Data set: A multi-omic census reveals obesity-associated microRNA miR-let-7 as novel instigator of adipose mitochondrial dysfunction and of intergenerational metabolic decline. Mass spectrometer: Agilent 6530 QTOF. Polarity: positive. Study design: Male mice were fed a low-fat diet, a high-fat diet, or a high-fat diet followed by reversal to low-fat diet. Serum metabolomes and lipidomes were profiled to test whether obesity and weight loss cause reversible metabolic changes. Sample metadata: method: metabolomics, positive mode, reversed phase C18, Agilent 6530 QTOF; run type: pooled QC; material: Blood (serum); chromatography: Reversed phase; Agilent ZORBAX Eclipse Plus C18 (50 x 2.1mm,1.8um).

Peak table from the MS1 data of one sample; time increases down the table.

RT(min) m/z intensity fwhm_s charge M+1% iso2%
7.61 624.8512 5.9e2 30 - - -
7.61 761.5669 4.9e2 26 - - -
7.65 385.2869 1.9e3 19 - - -
7.65 681.4929 1.4e3 19 - - -
7.65 329.1914 1.4e3 51 - - -
7.65 487.1725 1.0e3 26 - - -
7.65 340.2737 9.5e2 21 - - -
7.65 352.8994 9.3e2 65 - - -
7.65 970.7390 6.4e2 9 - - -
7.69 328.3833 1.4e3 69 - - -
7.69 780.5450 1.3e3 14 - - -
7.69 824.5629 9.1e2 9 - - -
7.69 132.1017 7.0e2 14 - - -
7.69 72.0893 6.0e2 26 - - -
7.73 522.5933 1.4e3 14 - - -
7.73 356.3520 1.1e3 21 - - -
7.73 309.1282 1.0e3 24 - - -
7.73 692.4866 9.5e2 14 - - -
7.73 781.5370 7.4e2 12 - - -
7.73 288.1798 7.3e2 19 - - -
7.73 1000.7001 7.1e2 21 - - -
7.73 686.4438 6.9e2 17 - - -
7.73 277.1641 6.3e2 17 - - -
7.73 521.2481 5.6e2 19 - - -
7.77 326.5657 9.9e2 21 - - -
7.81 659.4809 1.8e3 17 1 39 -
7.81 471.2695 1.7e3 17 - - -
7.81 341.3572 1.5e3 35 - - -
7.81 434.1984 1.2e3 41 - - -
7.81 526.4183 7.9e2 33 - - -
7.81 488.8717 7.8e2 19 - - -
7.81 634.8763 7.4e2 17 - - -
7.81 702.8710 7.4e2 26 - - -
7.81 862.5962 6.8e2 17 - - -
7.81 345.1866 6.6e2 28 - - -
7.85 331.2088 1.7e3 56 - - -
7.85 509.2886 1.3e3 24 - - -
7.85 200.2368 1.2e3 49 - - -
7.85 601.4570 1.1e3 19 - - -
7.85 618.4242 9.0e2 21 - - -
7.85 648.4596 8.6e2 12 - - -
7.85 118.1210 8.4e2 28 - - -
7.85 106.0856 6.3e2 23 - - -
7.85 942.6941 5.6e2 19 - - -
7.89 732.5478 1.7e3 17 - - -
7.89 471.2779 1.4e3 33 - - -
7.89 474.3288 1.1e3 19 - - -
7.89 661.9614 1.1e3 12 - - -
7.89 332.2097 1.1e3 9 - - -
7.89 194.1547 7.4e2 17 - - -
7.89 487.3429 6.9e2 19 - - -
7.89 584.4508 5.0e2 14 - - -
7.93 242.9261 1.5e3 40 - - -
7.93 621.4018 9.8e2 24 - - -
7.93 502.1628 7.4e2 9 - - -
7.97 637.4663 1.9e3 19 2 53 -
7.97 834.4546 1.5e3 12 - - -
7.97 489.3182 1.5e3 18 - - -
7.97 790.4243 1.5e3 12 - - -
7.97 792.4297 1.5e3 9 - - -
7.97 445.2841 1.4e3 33 - - -
7.97 297.2392 1.2e3 14 - - -
7.97 577.3679 9.2e2 22 - - -
7.97 543.3775 6.9e2 19 - - -
7.97 606.3917 5.4e2 17 - - -
7.97 579.2590 5.3e2 38 - - -
8.01 239.1497 1.7e3 20 - - -
8.01 615.9532 1.7e3 14 2 61 -
8.01 256.1765 1.2e3 51 - - -
8.01 369.2504 1.2e3 28 - - -
8.01 586.3986 9.4e2 21 - - -
8.01 614.4673 9.3e2 18 - - -
8.01 526.4252 8.8e2 16 - - -
8.01 734.5584 6.7e2 17 - - -
8.01 115.0830 6.5e2 42 - - -
8.04 571.4341 1.8e3 18 2 73 -
8.04 663.4532 1.7e3 40 - - -
8.04 482.4027 1.5e3 11 - - -
8.04 309.2232 7.7e2 21 - - -
8.04 140.9971 6.2e2 21 - - -
8.12 473.3319 1.4e3 15 - - -
8.12 215.1222 1.2e3 24 - - -
8.12 243.1329 1.2e3 21 - - -
8.12 574.4097 8.6e2 7 - - -
8.12 780.5338 8.2e2 17 - - -
8.15 135.0029 1.8e3 65 - - -
8.15 941.7000 1.7e3 34 1 65 -
8.15 447.9027 1.4e3 13 - - -
8.15 425.2149 8.1e2 9 - - -
8.17 488.8727 1.6e3 13 - - -
8.17 486.1940 1.6e3 10 - - -
8.17 309.1326 1.4e3 13 - - -
8.17 469.3123 1.1e3 10 - - -
8.17 683.4148 1.0e3 27 - - -
8.17 311.9258 1.0e3 13 - - -
8.17 556.8608 1.0e3 22 - - -
8.17 218.9185 9.8e2 13 - - -
8.17 970.7342 9.7e2 65 - - -
8.17 787.8400 9.5e2 15 - - -
8.17 379.9158 9.1e2 28 - - -
8.17 772.4869 9.1e2 11 - - -
8.17 902.4367 9.0e2 24 - - -
8.17 927.7211 8.7e2 51 1 78 -
8.17 855.8237 8.4e2 10 - - -
8.17 631.3142 7.4e2 25 - - -
8.17 981.7044 6.3e2 13 - - -
8.17 503.3159 5.8e2 24 - - -
8.21 873.6228 1.9e3 10 1 45 -
8.21 727.4582 1.8e3 10 - - -
8.21 393.2953 1.7e3 15 - - -
8.21 685.4373 1.5e3 16 - - -
8.21 444.3252 1.5e3 17 - - -
8.21 554.3720 1.3e3 10 - - -
8.21 815.5137 1.1e3 10 1 63 -
8.21 595.3797 1.0e3 16 - - -
8.21 551.3473 9.1e2 14 - - -
8.21 695.3488 7.5e2 21 - - -
8.21 621.4118 7.2e2 9 - - -
8.21 684.4319 6.3e2 9 - - -
8.23 105.0430 1.6e3 7 - - -
8.23 311.2542 1.5e3 10 - - -
8.23 356.2808 1.5e3 24 - - -
8.27 991.7994 8.8e2 13 - - -
8.29 786.8253 1.9e3 8 - - -
8.29 969.7378 1.0e3 17 - - -
8.37 689.5015 1.1e3 11 - - -
8.37 380.3354 1.1e3 63 - - -
8.37 567.3010 9.6e2 25 - - -
8.37 614.4546 9.5e2 17 - - -
8.37 832.2377 7.5e2 30 - - -
8.37 556.4352 7.1e2 16 - - -
8.41 459.2795 1.7e3 31 - - -
8.41 915.4162 1.7e3 33 - - -
8.41 992.7476 1.5e3 32 1 56 -
8.41 327.1922 1.2e3 30 - - -
8.41 955.7137 7.3e2 18 - - -
8.41 326.8758 7.0e2 27 - - -
8.41 512.4147 6.9e2 14 - - -
8.41 760.2155 6.4e2 15 - - -
8.45 645.4720 1.8e3 9 - - -
8.45 424.3581 1.1e3 31 - - -
8.45 118.1188 8.9e2 18 - - -
8.45 474.9409 7.1e2 12 - - -
8.49 473.2694 1.8e3 17 - - -
8.49 471.2664 1.8e3 24 - - -
8.49 719.4500 1.7e3 17 1 38 -
8.49 294.1786 1.7e3 17 - - -
8.49 603.9180 1.0e3 11 - - -
8.49 150.1123 9.0e2 32 - - -
8.49 978.7537 8.3e2 17 - - -
8.49 132.1007 8.2e2 17 - - -
8.49 452.2061 7.4e2 26 - - -
8.49 686.2007 7.0e2 17 - - -
8.49 678.9060 5.9e2 15 - - -
8.49 938.7654 5.2e2 18 - - -
8.53 124.0872 1.6e3 46 - - -
8.53 305.1718 1.5e3 6 - - -
8.53 328.3796 1.2e3 10 - - -
8.53 679.4790 1.0e3 13 - - -
8.53 635.4533 8.2e2 17 - - -
8.53 313.1732 6.6e2 22 - - -
8.53 131.9619 6.1e2 17 - - -
8.57 406.2998 1.5e3 19 - - -
8.57 590.4231 1.1e3 22 - - -
8.57 874.6143 7.3e2 8 - - -
8.57 488.8727 5.8e2 10 - - -
8.59 326.5194 1.7e3 13 - - -
8.59 513.3923 1.6e3 12 - - -
8.59 810.5620 1.5e3 13 - - -
8.59 64.1059 1.4e3 17 - - -
8.59 425.3362 1.3e3 18 - - -
8.59 329.1974 1.1e3 10 - - -
8.59 1012.6742 1.1e3 17 - - -
8.59 559.8946 8.8e2 10 - - -
8.59 986.7368 6.9e2 32 - - -
8.61 304.1784 8.7e2 24 - - -
8.61 854.5846 8.0e2 25 - - -
8.61 904.6967 7.9e2 18 - - -
8.61 277.1039 7.6e2 10 - - -
8.61 289.1714 7.3e2 8 - - -
8.61 92.9340 7.1e2 31 - - -
8.61 385.1871 6.7e2 13 - - -
8.61 924.0252 6.7e2 8 - - -
8.61 814.8779 5.8e2 10 - - -
8.61 309.2215 5.7e2 7 - - -
8.61 530.8387 5.7e2 15 - - -
8.61 936.7430 5.0e2 22 - - -
8.62 663.4496 1.6e3 15 1 64 -
8.62 1042.7923 1.3e3 45 - - -
8.62 481.2395 1.3e3 28 - - -
8.62 424.4857 1.2e3 6 - - -
8.62 116.1060 1.1e3 27 - - -
8.62 131.1620 1.1e3 58 - - -
8.62 108.0764 9.9e2 20 - - -
8.62 515.8620 9.6e2 12 2 76 -
8.62 916.4191 8.7e2 31 - - -
8.62 104.0648 8.6e2 16 - - -
8.62 702.4686 8.1e2 10 - - -
8.62 689.4912 7.5e2 8 - - -
8.62 172.0974 7.4e2 12 - - -
8.62 62.9299 6.5e2 10 - - -
8.62 535.4009 1.9e3 8 2 92 -
8.62 456.3026 1.7e3 31 - - -
8.62 393.2941 1.3e3 22 - - -
8.62 80.9453 1.1e3 6 - - -
8.62 927.7314 9.1e2 18 1 71 -
8.62 106.0375 8.0e2 23 - - -
8.62 561.3674 7.0e2 13 - - -
8.62 186.2204 6.2e2 13 - - -
8.62 579.2723 5.1e2 9 - - -
8.66 239.1498 1.9e3 54 - - -
8.66 418.3016 1.4e3 65 - - -
8.66 873.6275 1.3e3 7 - - -
8.66 922.7848 1.0e3 9 - - -
8.66 503.1484 9.1e2 26 - - -
8.66 546.3963 8.6e2 17 - - -
8.66 312.3450 6.5e2 14 - - -
8.70 144.0349 1.3e3 35 - - -
8.70 969.7283 1.2e3 55 - - -
8.70 284.3253 1.1e3 10 - - -
8.70 811.5727 8.9e2 26 - - -
8.70 957.6849 8.8e2 40 - - -
8.70 1012.6927 8.5e2 10 - - -
8.70 978.7632 8.0e2 9 - - -
8.70 816.6343 7.9e2 18 - - -
8.70 577.2856 6.4e2 9 - - -
8.74 540.4389 1.5e3 15 - - -
8.74 491.3692 1.4e3 11 2 49 -
8.74 385.2873 1.0e3 19 - - -
8.74 151.0956 9.0e2 11 - - -
8.74 457.1626 8.6e2 21 - - -
8.74 955.7254 8.0e2 11 - - -
8.74 304.1711 7.8e2 10 - - -
8.74 1028.6540 7.7e2 7 - - -
8.74 435.1932 7.4e2 9 - - -
8.74 924.0121 7.4e2 19 - - -
8.77 452.3928 1.9e3 5 - - -
8.77 407.2057 1.6e3 58 - - -
8.77 1011.6690 1.4e3 10 - - -
8.77 1015.6781 8.5e2 11 - - -
8.77 279.1616 8.1e2 20 - - -
8.77 772.6036 8.0e2 17 - - -
8.77 270.3150 7.9e2 13 - - -
8.77 965.7508 6.7e2 12 - - -
8.77 171.0720 1.2e3 28 - - -
8.77 943.7021 9.6e2 35 - - -
8.77 560.3705 9.4e2 15 - - -
8.77 474.9377 9.4e2 8 - - -
8.77 922.7675 8.7e2 2 - - -
8.77 689.5065 7.1e2 12 - - -
8.77 359.1947 6.4e2 12 - - -
8.77 498.3656 6.2e2 10 - - -
8.77 979.7426 5.6e2 4 - - -
8.77 432.2611 5.5e2 5 - - -
8.78 406.2946 1.5e3 2 - - -
8.78 487.1693 1.2e3 22 - - -
8.78 920.6842 1.1e3 11 - - -
8.78 917.4055 9.6e2 39 - - -
8.78 364.3381 9.5e2 12 - - -
8.78 624.8505 6.3e2 18 - - -
8.78 733.5438 4.9e2 9 - - -
8.78 672.5124 8.0e2 10 - - -
8.78 414.3112 7.0e2 4 - - -
8.78 923.7862 6.8e2 2 - - -
8.78 610.1774 5.8e2 11 - - -
8.79 876.6610 1.2e3 8 - - -
8.79 502.3675 7.3e2 11 - - -
8.79 99.9680 7.3e2 5 - - -
8.79 335.2201 7.0e2 3 - - -
8.79 488.8744 6.8e2 2 - - -
8.79 1001.7112 6.7e2 30 - - -
8.79 610.9078 5.7e2 5 - - -
8.79 956.7343 5.6e2 4 - - -
8.79 440.3198 5.6e2 3 - - -
8.79 628.4936 9.7e2 12 - - -
8.79 727.4662 7.5e2 3 - - -
8.79 833.6309 7.0e2 9 - - -
8.79 502.1752 6.8e2 4 - - -
8.79 309.2268 6.1e2 4 - - -
8.80 427.2941 1.4e3 4 - - -
8.80 501.3717 1.0e3 2 - - -
8.80 86.1032 8.9e2 4 - - -
8.80 439.2764 8.0e2 4 - - -
8.80 399.2070 7.5e2 3 - - -
8.80 369.4217 7.2e2 4 - - -
8.80 802.7895 5.7e2 2 - - -
8.80 471.2769 1.7e3 6 - - -
8.80 326.5187 1.7e3 3 - - -
8.80 328.3835 1.5e3 27 - - -
8.80 385.2875 1.0e3 16 - - -
8.80 854.5776 8.4e2 4 - - -
8.80 230.2446 8.1e2 6 - - -
8.80 635.4533 7.8e2 4 - - -
8.80 264.0776 7.7e2 12 - - -
8.80 485.3403 7.4e2 13 - - -
8.80 361.3373 6.3e2 6 - - -
8.81 810.5563 1.5e3 44 - - -
8.81 370.2512 1.3e3 20 - - -
8.81 459.2855 1.2e3 2 - - -
8.81 361.2181 8.7e2 3 - - -
8.81 854.8095 8.2e2 50 - - -
8.81 289.1669 8.2e2 2 - - -
8.81 921.6863 7.4e2 2 - - -
8.81 394.3412 7.3e2 3 - - -
8.81 113.0604 7.2e2 18 - - -
8.81 978.7529 7.1e2 4 - - -
8.81 542.9224 6.6e2 4 - - -
8.81 591.4222 5.3e2 3 - - -
8.82 352.3379 1.9e3 56 - - -
8.82 331.2079 1.6e3 61 - - -
8.82 128.1503 1.4e3 42 - - -
8.82 369.2833 1.2e3 4 - - -
8.82 272.2588 9.3e2 28 - - -
8.82 243.1326 9.0e2 24 - - -
8.82 877.6560 7.8e2 10 - - -
8.82 251.1819 6.0e2 3 - - -
8.82 584.4726 1.2e3 14 - - -
8.82 1015.6812 1.0e3 4 - - -
8.82 694.1405 9.7e2 39 - - -
8.82 482.3989 8.7e2 3 - - -
8.82 304.1769 8.2e2 5 - - -
8.82 80.9479 6.9e2 8 - - -
8.82 748.4226 6.4e2 3 - - -
8.82 965.7660 6.3e2 3 - - -
8.82 1028.6498 6.1e2 3 - - -
8.82 678.9041 6.0e2 4 - - -
8.82 544.3739 4.9e2 4 - - -
8.83 329.1921 1.5e3 37 - - -
8.83 140.0678 9.3e2 17 - - -
8.83 215.1277 8.9e2 4 - - -
8.83 172.0929 8.8e2 3 - - -
8.83 123.0845 7.7e2 2 - - -
8.83 545.3939 7.1e2 3 - - -
8.83 139.1203 6.9e2 4 - - -
8.83 1002.7350 4.6e2 3 - - -
8.83 832.6330 1.2e3 11 - - -
8.83 723.5061 1.2e3 30 - - -
8.83 901.4405 1.0e3 15 - - -
8.83 927.7180 8.9e2 52 - - -
8.83 1015.6952 8.8e2 4 - - -
8.83 256.1800 8.7e2 4 - - -
8.83 461.3611 7.5e2 6 - - -
8.83 452.1979 7.4e2 2 - - -
8.83 728.5871 7.0e2 4 - - -
8.83 683.4197 6.8e2 2 - - -
8.83 476.3177 6.4e2 2 - - -
8.83 470.3206 6.4e2 6 - - -
8.83 862.5861 5.6e2 4 - - -
8.83 705.4767 5.2e2 3 - - -
8.84 118.1211 1.2e3 14 - - -
8.84 450.3242 1.1e3 4 - - -
8.84 486.1963 1.0e3 9 - - -
8.84 104.0645 8.9e2 5 - - -
8.84 896.4750 6.4e2 1 - - -
8.84 183.1932 6.2e2 3 - - -
8.84 563.3578 5.4e2 4 - - -
8.84 90.9355 1.7e3 60 - - -
8.84 159.0252 1.6e3 24 - - -
8.84 102.2095 1.3e3 5 - - -
8.84 637.3065 7.2e2 3 - - -
8.84 409.3658 6.2e2 5 - - -
8.85 663.4525 1.9e3 54 - - -
8.85 760.5761 1.4e3 4 1 56 -
8.85 582.8688 1.1e3 3 - - -
8.85 928.7259 8.8e2 13 - - -
8.85 332.3301 1.4e3 39 - - -
8.85 309.1287 1.3e3 4 - - -
8.85 561.3649 9.1e2 4 - - -
8.85 243.1276 9.1e2 3 - - -
8.85 558.4162 7.0e2 3 - - -
8.85 136.1080 6.9e2 7 - - -
8.85 205.1420 6.6e2 2 - - -
8.85 401.2120 6.4e2 3 - - -
8.85 902.4224 4.7e2 1 - - -
8.86 434.1986 1.6e3 49 - - -
8.86 993.7447 9.8e2 52 - - -
8.86 158.0927 5.9e2 4 - - -
8.86 406.2993 1.8e3 3 - - -
8.86 360.3407 1.7e3 31 - - -
8.86 788.6024 1.4e3 11 - - -
8.86 200.2377 1.2e3 11 - - -
8.86 474.3113 1.0e3 6 - - -
8.86 473.1356 9.1e2 17 - - -
8.86 332.2058 8.7e2 4 - - -
8.86 610.9164 6.9e2 4 - - -
8.86 369.4286 6.5e2 17 - - -
8.86 579.2672 5.2e2 6 - - -
8.87 304.2992 1.6e3 34 - - -
8.87 1011.6760 1.5e3 72 - - -
8.87 985.7112 1.1e3 82 - - -
8.87 270.3118 1.0e3 7 - - -
8.87 1027.6506 9.2e2 37 - - -
8.87 435.1994 8.1e2 11 - - -
8.87 745.5838 7.3e2 3 - - -
8.87 862.5727 5.6e2 3 - - -
8.87 497.4235 5.5e2 2 - - -
8.88 159.0259 1.6e3 27 - - -
8.88 716.5516 1.5e3 4 - - -
8.88 717.5440 1.0e3 4 - - -
8.88 453.3943 8.1e2 11 - - -
